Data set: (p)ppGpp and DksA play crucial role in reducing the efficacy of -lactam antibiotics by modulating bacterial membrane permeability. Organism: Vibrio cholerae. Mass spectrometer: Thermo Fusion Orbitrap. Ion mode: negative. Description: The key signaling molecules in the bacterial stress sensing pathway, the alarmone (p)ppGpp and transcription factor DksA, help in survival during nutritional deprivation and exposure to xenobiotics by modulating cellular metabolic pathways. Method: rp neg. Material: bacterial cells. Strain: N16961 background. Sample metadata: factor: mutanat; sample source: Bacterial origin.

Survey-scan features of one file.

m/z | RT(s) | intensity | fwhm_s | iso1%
320.8865 | 254 | 3.9e3 | 19 | -
511.8530 | 254 | 3.9e3 | 14 | -
791.2591 | 256 | 2.5e4 | 9 | -
371.9011 | 256 | 2.2e4 | 27 | -
327.0948 | 256 | 1.5e4 | 5 | -
442.5543 | 256 | 1.5e4 | 9 | -
400.1112 | 256 | 1.3e4 | 12 | -
88.0038 | 256 | 1.2e4 | 28 | -
91.0116 | 256 | 1.1e4 | 44 | -
373.2096 | 256 | 7.7e3 | 9 | -
163.8973 | 256 | 7.4e3 | 25 | -
199.0071 | 256 | 6.1e3 | 7 | -
373.1732 | 256 | 5.1e3 | 11 | -
334.8803 | 256 | 5.0e3 | 18 | -
469.9131 | 256 | 4.9e3 | 19 | -
123.9463 | 256 | 4.7e3 | 18 | -
514.8936 | 256 | 4.2e3 | 16 | -
368.8899 | 256 | 4.2e3 | 14 | -
276.9241 | 256 | 4.0e3 | 18 | -
332.9222 | 256 | 3.8e3 | 14 | -
418.9160 | 256 | 3.4e3 | 12 | -
222.9503 | 256 | 2.9e3 | 11 | -
317.8305 | 258 | 1.4e4 | 27 | -
343.1989 | 258 | 1.3e4 | 11 | -
395.1259 | 258 | 1.3e4 | 12 | -
141.8680 | 258 | 7.7e3 | 28 | -
417.1014 | 258 | 7.4e3 | 30 | -
225.9267 | 258 | 5.7e3 | 21 | -
122.8940 | 258 | 5.1e3 | 27 | -
90.7737 | 258 | 4.7e3 | 19 | -
159.8785 | 258 | 4.6e3 | 65 | -
442.8943 | 258 | 4.0e3 | 9 | -
68.9955 | 258 | 3.8e3 | 14 | -
217.8502 | 258 | 3.3e3 | 18 | -
111.0086 | 258 | 2.9e3 | 27 | -
214.8800 | 260 | 3.3e4 | 27 | -
315.8335 | 260 | 2.0e4 | 27 | -
190.0180 | 260 | 1.8e4 | 7 | -
112.0402 | 260 | 4.1e3 | 23 | -
284.8383 | 260 | 4.0e3 | 23 | -
191.0136 | 260 | 3.4e3 | 42 | -
88.9879 | 260 | 3.2e3 | 25 | -
257.9549 | 260 | 3.2e3 | 18 | -
403.1839 | 261 | 8.9e3 | 9 | -
517.9671 | 261 | 5.6e3 | 11 | -
185.8657 | 261 | 5.6e3 | 60 | -
133.0141 | 261 | 5.2e3 | 32 | -
174.8284 | 261 | 4.3e3 | 19 | -
735.3060 | 263 | 3.9e4 | 5 | -
478.0558 | 263 | 2.5e4 | 5 | -
316.1516 | 263 | 1.4e4 | 12 | -
671.1488 | 263 | 1.1e4 | 11 | -
584.1741 | 265 | 2.6e4 | 19 | 56
91.0143 | 265 | 1.6e4 | 21 | -
416.2154 | 265 | 7.5e3 | 11 | -
213.1245 | 265 | 4.7e3 | 16 | -
595.1653 | 265 | 4.3e3 | 12 | -
155.0349 | 265 | 3.3e3 | 21 | -
310.0022 | 267 | 2.1e4 | 7 | -
805.1466 | 267 | 1.8e4 | 7 | -
402.0695 | 267 | 1.5e4 | 5 | -
610.6293 | 267 | 1.2e4 | 21 | 70
173.0455 | 267 | 5.2e3 | 30 | -
115.0147 | 267 | 4.0e3 | 35 | -
142.9750 | 267 | 3.8e3 | 21 | -
146.9873 | 267 | 3.4e3 | 11 | -
141.0192 | 267 | 3.4e3 | 44 | -
346.1622 | 269 | 2.7e4 | 7 | -
274.1411 | 269 | 1.6e4 | 9 | -
90.9956 | 269 | 1.2e4 | 18 | -
129.0192 | 270 | 2.5e4 | 37 | -
244.1304 | 270 | 1.2e4 | 18 | -
420.8414 | 270 | 5.9e3 | 42 | -
470.6385 | 270 | 5.4e3 | 11 | -
232.8587 | 270 | 3.3e3 | 9 | -
162.8934 | 270 | 3.2e3 | 34 | -
211.9146 | 270 | 2.8e3 | 7 | -
409.0064 | 272 | 2.5e4 | 21 | 37
205.8397 | 272 | 2.2e4 | 60 | -
207.8368 | 272 | 2.1e4 | 42 | -
470.5635 | 272 | 2.1e4 | 9 | -
232.9319 | 272 | 1.1e4 | 174 | -
159.0074 | 272 | 4.9e3 | 42 | -
145.9416 | 272 | 4.2e3 | 32 | -
356.8307 | 272 | 4.1e3 | 27 | -
334.8801 | 272 | 3.6e3 | 11 | -
259.8163 | 274 | 1.9e4 | 42 | -
195.8109 | 274 | 1.4e4 | 12 | -
444.4673 | 274 | 6.7e3 | 28 | -
323.9004 | 274 | 4.0e3 | 19 | -
456.8789 | 274 | 3.8e3 | 9 | -
319.8275 | 274 | 3.5e3 | 12 | -
85.0293 | 274 | 3.3e3 | 21 | -
732.2600 | 276 | 2.1e4 | 7 | -
90.9927 | 276 | 1.9e4 | 23 | -
459.6474 | 276 | 1.7e4 | 19 | -
179.0349 | 276 | 1.5e4 | 12 | -
828.3253 | 276 | 1.5e4 | 7 | -
819.0205 | 276 | 9.0e3 | 12 | -
920.3016 | 276 | 6.8e3 | 14 | -
172.8678 | 276 | 6.3e3 | 37 | -
201.8893 | 276 | 5.0e3 | 144 | -
140.0351 | 276 | 4.9e3 | 18 | -
94.9948 | 276 | 4.8e3 | 12 | -
219.8627 | 276 | 4.6e3 | 35 | -
284.8383 | 276 | 3.9e3 | 14 | -
208.9324 | 276 | 3.6e3 | 55 | -
617.2248 | 276 | 3.2e3 | 76 | -
467.4703 | 276 | 3.0e3 | 12 | -
146.9440 | 276 | 2.7e3 | 16 | -
165.0321 | 277 | 3.6e4 | 7 | -
316.1880 | 277 | 2.3e4 | 7 | -
299.9193 | 277 | 1.6e4 | 337 | -
292.9090 | 277 | 5.7e3 | 44 | -
462.8788 | 277 | 4.6e3 | 58 | -
361.8725 | 277 | 3.7e3 | 16 | -
357.8731 | 277 | 3.6e3 | 14 | -
271.8349 | 277 | 3.4e3 | 9 | -
545.1505 | 279 | 1.6e4 | 7 | -
524.6703 | 279 | 1.1e4 | 11 | -
288.1568 | 279 | 9.6e3 | 12 | -
184.9159 | 279 | 5.8e3 | 114 | -
153.8685 | 279 | 4.8e3 | 64 | -
182.8967 | 279 | 4.2e3 | 16 | -
189.8706 | 279 | 4.1e3 | 16 | -
349.9124 | 279 | 3.3e3 | 34 | -
125.0242 | 279 | 3.0e3 | 12 | -
231.1352 | 281 | 3.4e4 | 5 | -
117.9285 | 281 | 2.9e4 | 18 | -
602.6717 | 281 | 1.2e4 | 14 | -
766.4471 | 281 | 6.8e3 | 11 | -
162.9398 | 281 | 5.5e3 | 50 | -
222.9494 | 281 | 4.4e3 | 19 | -
136.8918 | 281 | 3.8e3 | 51 | -
160.8437 | 281 | 3.7e3 | 23 | -
172.9579 | 281 | 3.4e3 | 21 | -
102.9333 | 281 | 3.3e3 | 11 | -
100.9334 | 283 | 3.2e4 | 46 | -
208.9366 | 283 | 1.0e4 | 44 | -
136.8629 | 283 | 7.9e3 | 23 | -
187.0612 | 283 | 3.7e3 | 11 | -
155.8655 | 283 | 3.3e3 | 12 | -
181.9472 | 283 | 3.3e3 | 35 | -
459.2099 | 285 | 3.8e4 | 5 | -
360.1237 | 285 | 1.7e4 | 7 | -
588.6900 | 285 | 1.2e4 | 16 | 68
195.8552 | 285 | 6.7e3 | 114 | -
392.8685 | 285 | 6.2e3 | 89 | -
131.9442 | 285 | 5.6e3 | 14 | -
187.8736 | 285 | 5.5e3 | 46 | -
169.8336 | 285 | 4.9e3 | 27 | -
232.9351 | 285 | 4.6e3 | 48 | -
256.8221 | 285 | 4.5e3 | 35 | -
143.8650 | 285 | 3.7e3 | 18 | -
561.5405 | 286 | 3.9e4 | 11 | 50
633.2167 | 286 | 1.7e4 | 5 | -
449.0606 | 286 | 1.3e4 | 16 | -
327.1176 | 286 | 8.9e3 | 12 | -
439.8886 | 286 | 7.4e3 | 48 | -
216.8803 | 286 | 5.2e3 | 21 | -
507.8759 | 286 | 4.8e3 | 21 | -
572.5314 | 286 | 4.7e3 | 7 | -
325.9065 | 286 | 4.6e3 | 14 | -
91.2347 | 286 | 4.4e3 | 28 | -
424.8181 | 286 | 4.2e3 | 12 | -
123.9463 | 286 | 4.1e3 | 27 | -
302.9911 | 286 | 3.8e3 | 19 | -
587.9964 | 288 | 8.4e3 | 19 | -
226.9093 | 288 | 5.7e3 | 85 | -
174.8287 | 288 | 5.2e3 | 30 | -
118.9924 | 288 | 5.2e3 | 138 | -
214.9534 | 288 | 3.7e3 | 21 | -
344.9114 | 288 | 3.7e3 | 11 | -
173.1182 | 288 | 3.4e3 | 25 | -
168.9489 | 288 | 2.7e3 | 11 | -
90.9939 | 290 | 6.9e3 | 42 | -
421.8837 | 290 | 6.6e3 | 190 | -
365.8495 | 290 | 5.3e3 | 23 | -
245.8949 | 290 | 4.8e3 | 37 | -
233.8611 | 290 | 4.1e3 | 12 | -
249.9640 | 290 | 3.6e3 | 27 | -
316.1516 | 292 | 1.6e4 | 9 | -
209.9190 | 292 | 9.1e3 | 71 | -
302.1723 | 292 | 8.8e3 | 30 | -
221.9029 | 292 | 5.8e3 | 53 | -
302.8990 | 292 | 5.0e3 | 41 | -
98.9557 | 292 | 4.5e3 | 76 | -
171.1026 | 292 | 4.4e3 | 30 | -
179.9811 | 292 | 4.3e3 | 62 | -
112.0402 | 292 | 4.0e3 | 42 | -
220.1470 | 292 | 3.9e3 | 16 | -
232.9446 | 292 | 3.3e3 | 21 | -
173.0455 | 292 | 3.2e3 | 28 | -
306.9377 | 293 | 1.6e4 | 160 | -
653.2115 | 293 | 8.8e3 | 12 | 69
307.8960 | 293 | 4.1e3 | 27 | -
207.9761 | 293 | 3.8e3 | 98 | -
243.9469 | 293 | 2.9e3 | 19 | -
91.0141 | 295 | 1.5e4 | 25 | -
143.0712 | 295 | 1.2e4 | 174 | -
